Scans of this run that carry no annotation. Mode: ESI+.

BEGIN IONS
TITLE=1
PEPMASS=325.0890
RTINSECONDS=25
68.911 4
124.094 4
124.938 6
142.948 31
192.076 7
193.080 12
205.068 10
226.234 4
286.060 4
304.038 3
325.089 100
END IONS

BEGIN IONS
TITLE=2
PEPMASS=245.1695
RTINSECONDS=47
56.965 6
60.056 16
84.960 8
141.022 5
145.017 3
147.033 5
159.033 6
173.049 5
199.064 88
217.075 100
227.059 20
235.085 9
END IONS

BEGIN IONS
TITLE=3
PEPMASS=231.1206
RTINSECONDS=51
60.056 8
72.081 16
85.029 5
86.096 18
97.065 10
106.998 4
140.016 5
196.130 5
231.120 100
END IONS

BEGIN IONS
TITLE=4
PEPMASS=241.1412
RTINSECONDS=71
60.056 6
120.081 8
152.027 6
213.069 10
223.162 8
241.140 100
END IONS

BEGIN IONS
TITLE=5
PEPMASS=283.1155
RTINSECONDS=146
265.141 100
283.116 91
END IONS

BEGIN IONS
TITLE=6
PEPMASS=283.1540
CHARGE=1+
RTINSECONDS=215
93.070 30
95.049 26
95.086 30
99.044 100
101.060 58
135.116 28
137.096 29
145.101 25
163.111 50
205.122 67
223.132 85
227.127 31
247.132 61
265.142 90
END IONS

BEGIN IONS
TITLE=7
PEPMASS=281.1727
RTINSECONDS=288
69.070 50
71.086 75
81.070 78
91.054 52
93.070 100
95.085 92
99.080 69
105.070 64
107.085 66
119.085 88
121.101 69
123.080 58
137.096 75
159.117 52
END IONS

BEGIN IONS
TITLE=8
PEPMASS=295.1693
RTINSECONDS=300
81.070 39
93.070 34
95.086 34
107.086 34
109.101 25
121.101 34
125.096 100
209.117 27
211.076 28
239.107 48
249.164 29
267.174 50
277.214 44
295.167 63
END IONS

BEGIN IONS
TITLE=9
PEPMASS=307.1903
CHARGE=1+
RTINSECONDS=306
71.086 34
81.070 32
95.086 37
99.080 31
105.034 39
105.070 46
123.080 95
149.060 100
151.075 58
165.091 65
191.107 86
289.180 79
289.215 30
307.188 98
END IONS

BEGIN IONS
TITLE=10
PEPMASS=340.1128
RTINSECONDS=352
81.070 3
99.081 2
105.034 2
109.101 3
160.135 2
182.152 3
228.954 2
340.113 100
END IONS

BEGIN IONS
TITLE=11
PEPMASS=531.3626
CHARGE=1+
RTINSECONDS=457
68.001 4
137.936 4
233.115 100
235.131 6
319.225 10
321.240 40
531.367 78
END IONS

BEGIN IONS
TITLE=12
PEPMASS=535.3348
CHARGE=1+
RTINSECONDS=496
59.062 49
62.919 47
81.070 58
88.062 55
91.864 54
100.116 69
126.101 51
179.961 59
211.095 90
235.129 73
335.218 100
348.349 75
409.347 62
END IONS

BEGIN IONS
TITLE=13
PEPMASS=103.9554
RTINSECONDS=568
60.081 5
62.929 100
72.927 4
END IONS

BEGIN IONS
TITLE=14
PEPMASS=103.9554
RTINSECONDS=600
60.081 5
62.929 100
73.865 5
END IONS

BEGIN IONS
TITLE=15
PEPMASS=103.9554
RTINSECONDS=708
60.081 5
62.929 100
END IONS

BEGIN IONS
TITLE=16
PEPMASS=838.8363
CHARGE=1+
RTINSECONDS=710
90.977 34
158.964 50
226.951 100
294.938 3
362.926 18
430.913 8
END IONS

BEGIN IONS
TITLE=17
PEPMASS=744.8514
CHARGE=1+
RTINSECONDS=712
64.978 48
90.977 5
95.125 4
131.068 4
158.965 5
200.952 100
220.819 4
226.950 5
276.876 4
317.880 5
336.927 28
404.914 8
486.526 5
639.178 4
END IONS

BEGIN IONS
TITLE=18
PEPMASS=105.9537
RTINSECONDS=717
60.987 6
64.928 59
78.997 15
97.008 100
99.003 10
END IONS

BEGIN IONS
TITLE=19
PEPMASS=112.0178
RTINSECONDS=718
70.942 53
71.940 5
88.004 11
88.952 30
89.002 100
97.010 6
98.007 49
106.963 7
END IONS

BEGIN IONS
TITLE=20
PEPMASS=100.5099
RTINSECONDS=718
57.935 31
58.943 11
59.061 6
59.931 100
72.937 29
75.946 15
89.002 24
90.948 15
93.956 12
98.007 12
END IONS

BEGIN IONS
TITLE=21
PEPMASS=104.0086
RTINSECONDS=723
60.987 6
62.929 52
78.997 16
97.008 100
99.003 6
END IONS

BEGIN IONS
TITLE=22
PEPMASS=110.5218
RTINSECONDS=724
72.937 5
77.999 18
87.004 100
88.004 11
90.948 5
96.009 5
97.009 4
END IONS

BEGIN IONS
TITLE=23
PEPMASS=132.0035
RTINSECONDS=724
62.929 26
72.937 100
88.004 33
89.002 11
90.903 23
90.948 60
97.009 17
98.007 6
99.003 29
108.958 15
113.964 64
115.964 5
121.966 23
122.019 51
END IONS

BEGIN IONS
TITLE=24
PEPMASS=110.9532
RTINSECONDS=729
51.941 5
67.935 5
69.934 15
70.942 13
72.937 4
77.999 7
87.004 54
88.004 100
88.952 7
90.948 3
96.009 4
97.010 60
END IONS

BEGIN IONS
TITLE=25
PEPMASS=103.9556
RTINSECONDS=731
60.987 5
62.929 17
78.997 15
97.008 100
99.003 6
END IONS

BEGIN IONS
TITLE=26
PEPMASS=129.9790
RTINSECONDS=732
70.942 19
77.999 7
86.006 6
87.004 100
88.953 27
96.009 11
97.008 26
106.963 7
107.950 4
111.968 14
113.964 27
120.024 6
125.961 5
129.979 4
END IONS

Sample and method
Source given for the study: environmental samples
Mass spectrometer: Q Exactive
Preparation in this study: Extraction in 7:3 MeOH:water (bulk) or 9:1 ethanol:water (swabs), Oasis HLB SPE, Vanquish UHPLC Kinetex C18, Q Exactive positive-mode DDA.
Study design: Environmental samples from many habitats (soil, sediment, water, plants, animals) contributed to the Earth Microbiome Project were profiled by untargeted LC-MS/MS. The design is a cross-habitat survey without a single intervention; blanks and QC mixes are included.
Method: C18 reversed-phase, positive mode, Q Exactive DDA
Dataset: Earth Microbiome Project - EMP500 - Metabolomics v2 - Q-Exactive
